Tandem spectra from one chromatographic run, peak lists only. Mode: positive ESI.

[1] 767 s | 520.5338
picco 98.9877: 4; picco 105.0772: 5; picco 121.1073: 6; picco 130.0865: 5;
picco 135.1222: 5; picco 183.9206: 5; picco 191.1944: 5; picco 211.2392: 5;
picco 215.1167: 4; picco 233.1989: 6; picco 252.2811: 14; picco 253.2837: 11;
picco 256.2765: 6; picco 257.2826: 5; picco 264.2830: 100; picco 265.2861: 25;
picco 282.2953: 9; picco 306.1030: 5; picco 403.3277: 5; picco 443.2065: 4;
picco 472.3230: 5; picco 517.6011: 6

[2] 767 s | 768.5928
picco 123.1258: 2; picco 125.0051: 4; picco 133.1078: 3; picco 137.1401: 4;
picco 146.9877: 3; picco 171.1253: 3; picco 175.1562: 2; picco 184.0825: 100;
picco 203.1884: 5; picco 250.2718: 2; picco 267.2774: 5; picco 269.2408: 5;
picco 310.3269: 2; picco 330.2961: 5; picco 341.3213: 34; picco 342.3265: 8;
picco 361.2910: 3; picco 626.5588: 3; picco 627.5660: 63; picco 628.5659: 28;
picco 629.5751: 6; picco 766.5985: 2

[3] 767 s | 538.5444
picco 252.2810: 11; picco 253.2848: 2; picco 264.2823: 100; picco 265.2854: 22;
picco 282.2930: 16; picco 283.2967: 3; picco 520.5345: 3

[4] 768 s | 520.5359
picco 252.2810: 13; picco 253.2854: 4; picco 256.2763: 4; picco 264.2822: 100;
picco 265.2856: 20; picco 266.2864: 2; picco 282.2928: 15; picco 283.2973: 5;
picco 520.5353: 2

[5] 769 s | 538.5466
picco 252.2815: 10; picco 264.2830: 100; picco 265.2858: 18; picco 282.2939: 14;
picco 283.2969: 3; picco 520.5347: 2

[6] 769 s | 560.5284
picco 98.9898: 3; picco 125.1376: 2; picco 147.9751: 2; picco 185.0223: 2;
picco 199.1391: 2; picco 264.2903: 2; picco 280.2790: 2; picco 305.2761: 2;
picco 306.2980: 2; picco 333.2286: 2; picco 346.3272: 2; picco 346.7750: 2;
picco 370.2695: 3; picco 399.7829: 2; picco 446.2335: 2; picco 449.8267: 3;
picco 474.4903: 2; picco 477.3914: 2; picco 491.7919: 2; picco 558.4456: 2;
picco 558.5187: 4; picco 560.5282: 100

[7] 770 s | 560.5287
picco 109.1050: 6; picco 114.0972: 11; picco 173.0211: 10; picco 177.1717: 6;
picco 191.0161: 7; picco 243.2436: 5; picco 260.2473: 6; picco 262.2686: 5;
picco 280.2793: 8; picco 281.2252: 6; picco 323.1140: 5; picco 360.3313: 6;
picco 422.4648: 9; picco 442.2872: 8; picco 499.8348: 7; picco 519.3537: 7;
picco 533.2807: 9; picco 542.5242: 7; picco 543.5201: 7; picco 557.5306: 7;
picco 558.4415: 7; picco 560.5291: 100

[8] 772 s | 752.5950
picco 93.0764: 11; picco 119.0930: 12; picco 121.1055: 12; picco 123.1219: 11;
picco 175.1534: 10; picco 184.0826: 17; picco 187.1593: 12; picco 201.1740: 14;
picco 203.1957: 9; picco 307.3119: 11; picco 330.2962: 9; picco 361.2930: 21;
picco 363.3084: 100; picco 364.3096: 13; picco 365.3106: 10; picco 390.2932: 22;
picco 392.3185: 11; picco 415.2924: 10; picco 609.5603: 14; picco 611.5676: 19;
picco 613.5568: 10; picco 615.5595: 11

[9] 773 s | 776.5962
picco 97.0670: 6; picco 107.0899: 7; picco 121.1093: 9; picco 143.0431: 6;
picco 146.1096: 6; picco 147.0892: 7; picco 155.0139: 9; picco 163.1211: 6;
picco 183.8805: 6; picco 184.0818: 100; picco 185.0764: 15; picco 186.0900: 6;
picco 289.3154: 7; picco 307.3127: 10; picco 385.2905: 73; picco 386.2952: 20;
picco 387.3122: 12; picco 392.3144: 9; picco 635.5781: 8; picco 637.5851: 7;
picco 731.5194: 8; picco 773.6246: 12

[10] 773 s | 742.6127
picco 121.1072: 2; picco 184.0835: 100; picco 185.0850: 6; picco 265.2660: 5;
picco 266.2700: 2; picco 308.3099: 3; picco 339.3077: 2; picco 603.5665: 31;
picco 604.5686: 15; picco 605.5754: 4; picco 742.6125: 5

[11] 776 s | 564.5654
picco 136.0349: 6; picco 234.2378: 5; picco 242.0770: 4; picco 250.2678: 17;
picco 251.2742: 6; picco 252.2818: 7; picco 253.2854: 5; picco 262.1436: 4;
picco 262.2666: 100; picco 263.2692: 18; picco 264.2841: 33; picco 265.2892: 16;
picco 280.2769: 21; picco 281.2920: 5; picco 282.2237: 5; picco 282.2957: 7;
picco 284.3130: 8; picco 290.3189: 6; picco 320.1704: 5; picco 521.5140: 4;
picco 547.5636: 6; picco 561.2701: 5

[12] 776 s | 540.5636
picco 109.1063: 7; picco 123.1253: 3; picco 240.2834: 7; picco 254.2983: 10;
picco 256.2775: 75; picco 257.2809: 16; picco 264.2835: 30; picco 265.2827: 9;
picco 266.2989: 66; picco 267.3018: 14; picco 282.2970: 8; picco 284.3101: 88;
picco 285.3124: 24; picco 286.3126: 6; picco 302.3218: 22; picco 504.5434: 8;
picco 505.5438: 5; picco 521.5403: 5; picco 522.5521: 100; picco 523.5554: 41;
picco 524.5614: 4; picco 540.5676: 5

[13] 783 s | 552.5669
picco 98.1108: 5; picco 135.1261: 7; picco 152.0009: 6; picco 199.1021: 5;
picco 199.1694: 5; picco 236.2528: 11; picco 238.2650: 8; picco 250.2663: 27;
picco 251.2722: 9; picco 252.2800: 24; picco 264.2858: 100; picco 265.2873: 40;
picco 266.2922: 11; picco 268.2804: 8; picco 269.2412: 5; picco 270.2955: 6;
picco 278.3023: 22; picco 282.2949: 33; picco 282.3492: 5; picco 300.3035: 7;
picco 313.1336: 5; picco 550.4947: 5

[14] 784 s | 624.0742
picco 289.9621: 3; picco 331.9748: 2; picco 373.9876: 2; picco 393.9970: 4;
picco 414.0011: 4; picco 415.9980: 3; picco 456.0159: 5; picco 476.0237: 4;
picco 478.0206: 7; picco 540.0405: 19; picco 541.0431: 2; picco 558.0506: 4;
picco 622.0693: 100; picco 624.0703: 3

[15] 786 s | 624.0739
picco 331.9794: 2; picco 393.9953: 4; picco 414.0041: 3; picco 416.0013: 3;
picco 456.0187: 3; picco 476.0258: 4; picco 478.0196: 6; picco 540.0416: 14;
picco 541.0431: 2; picco 558.0527: 6; picco 622.0704: 100; picco 624.0736: 3

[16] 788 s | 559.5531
picco 111.1256: 7; picco 142.0932: 5; picco 235.1492: 4; picco 242.2650: 4;
picco 243.2344: 5; picco 267.3015: 7; picco 282.2966: 6; picco 283.2125: 4;
picco 301.3649: 5; picco 305.2804: 5; picco 359.1333: 7; picco 419.1918: 6;
picco 458.3472: 7; picco 469.4789: 5; picco 485.1825: 4; picco 525.4851: 6;
picco 556.8528: 8; picco 557.4394: 6; picco 557.5473: 4; picco 557.8853: 5;
picco 558.0356: 6; picco 559.5527: 100

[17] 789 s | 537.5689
picco 173.0861: 4; picco 175.0294: 4; picco 203.1509: 3; picco 209.1990: 4;
picco 254.2590: 5; picco 256.2704: 4; picco 264.2910: 7; picco 265.2935: 4;
picco 269.3333: 4; picco 281.3123: 12; picco 282.2979: 100; picco 283.3020: 18;
picco 299.3237: 28; picco 299.7108: 5; picco 300.3342: 5; picco 325.8253: 4;
picco 327.3988: 4; picco 338.2634: 4; picco 493.4137: 4; picco 502.5305: 5;
picco 522.5509: 10; picco 535.3566: 11

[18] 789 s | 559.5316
picco 114.0913: 2; picco 137.1322: 2; picco 147.1169: 2; picco 188.1295: 2;
picco 255.1069: 1; picco 269.2579: 2; picco 282.2971: 2; picco 305.6893: 1;
picco 309.1781: 1; picco 343.0347: 1; picco 386.9492: 1; picco 514.4647: 2;
picco 517.4628: 2; picco 523.9764: 2; picco 534.5997: 2; picco 537.2733: 1;
picco 557.4277: 2; picco 557.4651: 1; picco 557.7899: 1; picco 557.8878: 2;
picco 559.5326: 100

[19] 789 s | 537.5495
picco 132.1389: 3; picco 240.2429: 3; picco 253.2733: 3; picco 264.2785: 7;
picco 265.2793: 3; picco 271.2823: 2; picco 281.3039: 18; picco 282.0590: 3;
picco 282.1658: 3; picco 282.2868: 100; picco 283.2869: 20; picco 284.2919: 4;
picco 299.3137: 21; picco 300.3203: 6; picco 300.3606: 3; picco 301.3300: 3;
picco 310.3151: 3; picco 535.2203: 3; picco 535.3370: 11; picco 535.3807: 4;
picco 535.4227: 3; picco 537.5430: 4

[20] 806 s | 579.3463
picco 126.0259: 9; picco 227.1275: 11; picco 267.2856: 10; picco 276.2541: 14;
picco 278.2831: 9; picco 333.1441: 10; picco 343.1076: 11; picco 494.2308: 14;
picco 501.4289: 13; picco 524.6185: 15; picco 537.4254: 15; picco 545.3527: 16;
picco 554.3531: 15; picco 561.5556: 10; picco 576.3864: 12; picco 576.4484: 10;
picco 577.0881: 16; picco 577.3492: 10; picco 577.4218: 10; picco 577.5179: 12;
picco 577.7903: 16; picco 579.3447: 100

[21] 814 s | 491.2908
picco 106.0697: 13; picco 123.1171: 10; picco 160.9856: 11; picco 173.0916: 11;
picco 184.0688: 12; picco 241.2148: 14; picco 282.2690: 11; picco 286.1595: 11;
picco 287.1422: 10; picco 309.8102: 18; picco 351.2437: 13; picco 354.4098: 12;
picco 374.9205: 17; picco 376.3112: 14; picco 379.7896: 10; picco 405.1942: 13;
picco 406.1991: 14; picco 432.2432: 10; picco 438.2104: 17; picco 452.2101: 11;
picco 489.3074: 29; picco 491.2929: 100

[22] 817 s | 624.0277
picco 289.9430: 3; picco 290.9260: 2; picco 292.9148: 2; picco 311.9387: 2;
picco 329.9535: 4; picco 331.9481: 3; picco 391.9651: 2; picco 393.9665: 3;
picco 413.9731: 3; picco 415.9667: 6; picco 455.9803: 2; picco 457.9762: 3;
picco 475.9878: 3; picco 477.9839: 9; picco 540.0006: 15; picco 541.0033: 2;
picco 558.0108: 5; picco 622.0212: 100; picco 624.0283: 3

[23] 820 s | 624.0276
picco 246.9178: 3; picco 247.9318: 2; picco 267.9342: 2; picco 289.9381: 2;
picco 291.9297: 2; picco 329.9528: 4; picco 393.9661: 2; picco 395.9635: 3;
picco 413.9722: 4; picco 415.9654: 5; picco 455.9749: 3; picco 475.9868: 6;
picco 477.9820: 7; picco 498.9806: 2; picco 539.9977: 15; picco 541.0015: 3;
picco 558.0107: 6; picco 622.0205: 100; picco 624.0258: 4

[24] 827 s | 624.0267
picco 165.9348: 2; picco 265.9370: 2; picco 290.9282: 3; picco 291.9347: 3;
picco 309.9486: 5; picco 311.9354: 2; picco 331.9494: 2; picco 349.9653: 2;
picco 351.9511: 3; picco 393.9651: 6; picco 395.9638: 2; picco 413.9700: 2;
picco 415.9708: 3; picco 416.9471: 4; picco 455.9823: 5; picco 457.9792: 2;
picco 477.9821: 7; picco 539.9963: 14; picco 540.9968: 2; picco 558.0067: 9;
picco 559.0103: 2; picco 622.0166: 100

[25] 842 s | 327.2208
picco 100.0689: 10; picco 137.1436: 10; picco 158.9617: 9; picco 176.1013: 12;
picco 186.2160: 18; picco 191.0260: 11; picco 193.1003: 9; picco 198.1322: 10;
picco 215.1237: 11; picco 215.8795: 10; picco 216.8882: 12; picco 220.8712: 11;
picco 222.8566: 10; picco 225.1116: 10; picco 230.8801: 13; picco 233.8883: 9;
picco 253.9011: 9; picco 261.8811: 18; picco 273.1389: 9; picco 281.1801: 10;
picco 325.2051: 27; picco 327.2211: 100

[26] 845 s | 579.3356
picco 237.1041: 6; picco 246.1007: 13; picco 280.1078: 8; picco 301.1996: 7;
picco 315.9651: 13; picco 333.0580: 10; picco 335.1362: 8; picco 343.2632: 10;
picco 433.2823: 8; picco 435.3203: 9; picco 489.2055: 8; picco 489.7684: 10;
picco 494.0270: 11; picco 505.3037: 12; picco 574.0062: 7; picco 576.3946: 6;
picco 577.3160: 6; picco 579.3326: 100

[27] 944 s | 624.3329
picco 204.9572: 8; picco 214.0713: 6; picco 226.0087: 6; picco 229.9311: 8;
picco 245.9334: 7; picco 247.8886: 6; picco 248.9632: 8; picco 266.9043: 7;
picco 351.9409: 6; picco 394.9436: 7; picco 415.9612: 10; picco 455.9555: 10;
picco 469.1002: 7; picco 475.9587: 12; picco 477.9544: 25; picco 478.9432: 9;
picco 539.9651: 13; picco 557.9720: 9; picco 560.1962: 8; picco 621.9857: 100;
picco 622.0712: 8; picco 624.3351: 8

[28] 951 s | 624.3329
picco 164.9445: 6; picco 212.9045: 7; picco 212.9596: 6; picco 227.9109: 7;
picco 229.9168: 6; picco 266.9701: 6; picco 289.9214: 5; picco 306.9297: 6;
picco 332.9167: 7; picco 350.9211: 5; picco 373.9251: 5; picco 393.9456: 6;
picco 394.9370: 5; picco 413.9432: 7; picco 415.9429: 9; picco 416.9143: 5;
picco 475.9619: 8; picco 477.9579: 10; picco 539.9719: 19; picco 540.9879: 11;
picco 557.9791: 12; picco 621.9859: 100

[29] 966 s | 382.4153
picco 98.9783: 10; picco 100.0709: 7; picco 137.0497: 10; picco 148.0184: 11;
picco 162.0780: 10; picco 171.1157: 11; picco 184.9927: 7; picco 214.2337: 12;
picco 215.2464: 8; picco 225.1205: 8; picco 234.1716: 8; picco 245.1720: 10;
picco 263.1428: 9; picco 286.1704: 9; picco 293.0880: 9; picco 295.1060: 10;
picco 299.1512: 11; picco 336.1462: 7; picco 336.3321: 7; picco 340.2621: 9;
picco 341.1757: 7; picco 382.4162: 100

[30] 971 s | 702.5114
picco 107.0805: 8; picco 111.0780: 4; picco 115.0663: 4; picco 121.0969: 6;
picco 122.1018: 4; picco 135.1103: 5; picco 136.1164: 4; picco 149.1253: 6;
picco 163.1444: 5; picco 165.1564: 6; picco 265.2401: 8; picco 266.2726: 7;
picco 279.2539: 13; picco 308.2802: 7; picco 313.2569: 5; picco 337.2605: 6;
picco 338.2778: 4; picco 339.2756: 100; picco 340.2802: 22; picco 341.2849: 6;
picco 364.2448: 15; picco 561.5048: 4

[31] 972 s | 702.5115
picco 95.0812: 4; picco 109.0948: 3; picco 121.0967: 3; picco 135.1106: 5;
picco 149.1245: 4; picco 155.0045: 3; picco 163.1411: 4; picco 247.2314: 4;
picco 265.2414: 5; picco 266.2735: 8; picco 279.2553: 10; picco 280.2610: 3;
picco 311.2410: 4; picco 313.2584: 7; picco 337.2585: 4; picco 339.2749: 100;
picco 340.2791: 22; picco 341.2813: 3; picco 364.2462: 15; picco 365.2473: 4;
picco 561.4988: 10; picco 562.5040: 3

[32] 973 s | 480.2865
picco 97.0938: 5; picco 109.0980: 10; picco 123.1113: 8; picco 135.1109: 14;
picco 137.1294: 8; picco 147.1088: 5; picco 149.1281: 6; picco 163.1469: 5;
picco 167.1333: 4; picco 177.1537: 5; picco 191.1673: 8; picco 265.2401: 6;
picco 306.2654: 7; picco 308.2795: 18; picco 318.9482: 5; picco 326.2957: 5;
picco 337.2567: 7; picco 338.4078: 5; picco 339.2745: 100; picco 340.2801: 21;
picco 341.2837: 4; picco 478.3006: 5

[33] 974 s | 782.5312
picco 146.9751: 100; picco 147.9781: 3; picco 184.0652: 13; picco 207.9884: 4;
picco 239.2267: 3; picco 265.2422: 4; picco 441.2172: 2; picco 467.2325: 4;
picco 504.3183: 2; picco 577.4930: 28; picco 578.4957: 12; picco 579.4973: 3;
picco 599.4738: 53; picco 600.4765: 23; picco 601.4788: 5; picco 723.4598: 51;
picco 724.4630: 22; picco 725.4641: 7; picco 782.5310: 71

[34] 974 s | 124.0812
picco 82.9368: 10; picco 95.0568: 13; picco 106.0618: 12; picco 107.0528: 26;
picco 109.0715: 9; picco 110.0681: 13; picco 122.0842: 8; picco 124.0816: 100

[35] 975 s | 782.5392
picco 146.9766: 100; picco 184.0666: 11; picco 239.2281: 3; picco 265.2428: 3;
picco 441.2227: 2; picco 467.2350: 5; picco 577.4971: 29; picco 578.4999: 10;
picco 579.5052: 3; picco 599.4787: 46; picco 600.4822: 20; picco 601.4856: 5;
picco 723.4676: 40; picco 724.4688: 19; picco 725.4714: 4; picco 782.5384: 62

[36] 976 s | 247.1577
picco 107.0557: 14; picco 124.0823: 100; picco 125.0859: 14; picco 136.0826: 2;
picco 148.0812: 52; picco 149.0815: 6; picco 165.1064: 12; picco 189.1064: 6;
picco 230.1340: 2

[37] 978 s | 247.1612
picco 104.0492: 2; picco 107.0574: 10; picco 124.0836: 100; picco 125.0865: 7;
picco 148.0837: 26; picco 149.0870: 5; picco 150.0753: 3; picco 165.1098: 17;
picco 166.1122: 4; picco 189.1089: 4; picco 190.1293: 3; picco 206.1300: 3

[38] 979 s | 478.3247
picco 93.0689: 12; picco 121.0991: 11; picco 123.0796: 11; picco 124.0829: 10;
picco 133.1001: 11; picco 139.9818: 13; picco 149.1328: 14; picco 161.1282: 11;
picco 163.0182: 16; picco 210.0872: 11; picco 213.1088: 10; picco 217.9559: 11;
picco 230.1398: 10; picco 243.9269: 10; picco 257.2612: 11; picco 266.2542: 10;
picco 308.2892: 13; picco 315.1618: 15; picco 337.2737: 59; picco 339.2850: 100;
picco 340.2888: 25; picco 478.3274: 30

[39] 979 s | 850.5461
picco 124.9968: 13; picco 146.9804: 76; picco 184.0719: 71; picco 275.9645: 35;
picco 293.9761: 13; picco 478.3284: 30; picco 504.3371: 34; picco 505.3399: 15;
picco 577.5155: 27; picco 578.5040: 17; picco 599.4935: 37; picco 600.4982: 31;
picco 601.4988: 11; picco 605.5421: 14; picco 662.6116: 16; picco 663.6018: 13;
picco 723.4896: 45; picco 724.4979: 17; picco 725.4971: 13; picco 782.5596: 100;
picco 783.5609: 67; picco 784.5671: 12

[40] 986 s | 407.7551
picco 109.0991: 20; picco 124.9988: 34; picco 163.0152: 100; picco 181.0217: 21;
picco 184.0734: 64; picco 184.9830: 22; picco 185.0105: 25; picco 199.0259: 16;
picco 240.0998: 19; picco 255.0661: 16; picco 265.0896: 22; picco 275.0729: 16;
picco 303.1071: 16; picco 327.1615: 23; picco 333.1522: 24; picco 335.1653: 49;
picco 336.1796: 30; picco 337.1820: 95; picco 338.1808: 18; picco 353.1783: 26;
picco 354.1896: 21; picco 355.1906: 62

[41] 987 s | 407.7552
picco 98.9830: 26; picco 125.0000: 34; picco 140.9984: 23; picco 163.0159: 85;
picco 166.0625: 22; picco 179.0497: 21; picco 181.0232: 34; picco 184.0730: 81;
picco 239.2336: 21; picco 256.0059: 26; picco 264.2680: 34; picco 295.1940: 22;
picco 311.1685: 20; picco 333.1512: 42; picco 335.1665: 100; picco 336.1805: 26;
picco 337.1837: 81; picco 338.1866: 24; picco 353.1809: 23; picco 354.1939: 28;
picco 355.1931: 65; picco 356.1942: 23

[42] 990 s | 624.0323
picco 331.9518: 2; picco 393.9692: 5; picco 413.9763: 2; picco 415.9719: 2;
picco 455.9856: 3; picco 475.9922: 4; picco 477.9884: 7; picco 540.0046: 16;
picco 558.0143: 6; picco 622.0289: 100; picco 624.0319: 3

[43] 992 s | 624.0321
picco 393.9698: 3; picco 413.9773: 2; picco 455.9857: 4; picco 475.9922: 3;
picco 477.9872: 5; picco 540.0059: 12; picco 541.0060: 2; picco 558.0153: 4;
picco 622.0287: 100; picco 624.0330: 3

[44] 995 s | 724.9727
picco 121.9692: 13; picco 152.0563: 12; picco 247.9339: 15; picco 280.1109: 13;
picco 355.1909: 14; picco 363.2871: 17; picco 375.2077: 13; picco 427.9957: 13;
picco 543.3096: 13; picco 582.0115: 15; picco 600.5599: 12; picco 602.0219: 14;
picco 622.0309: 27; picco 683.9479: 26; picco 686.0593: 13; picco 701.9600: 100;
picco 702.9686: 28; picco 703.9574: 56; picco 705.9958: 14; picco 711.9517: 25;
picco 712.9521: 12; picco 724.9648: 15

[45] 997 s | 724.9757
picco 214.9146: 17; picco 232.9234: 18; picco 383.8936: 11; picco 406.8188: 11;
picco 508.7974: 14; picco 529.7960: 15; picco 563.2264: 11; picco 582.3328: 15;
picco 637.9433: 12; picco 651.2488: 13; picco 681.9573: 20; picco 682.9440: 13;
picco 683.9506: 23; picco 685.9436: 18; picco 701.9565: 100; picco 702.0595: 14;
picco 702.9607: 25; picco 703.9519: 51; picco 704.9745: 12; picco 711.9566: 18;
picco 712.9567: 14; picco 713.9651: 13

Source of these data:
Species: Homo sapiens
Acquired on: maXis
Preparation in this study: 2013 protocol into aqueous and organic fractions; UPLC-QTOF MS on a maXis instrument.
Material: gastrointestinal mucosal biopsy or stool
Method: organic extract, maXis
Data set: Human dataset
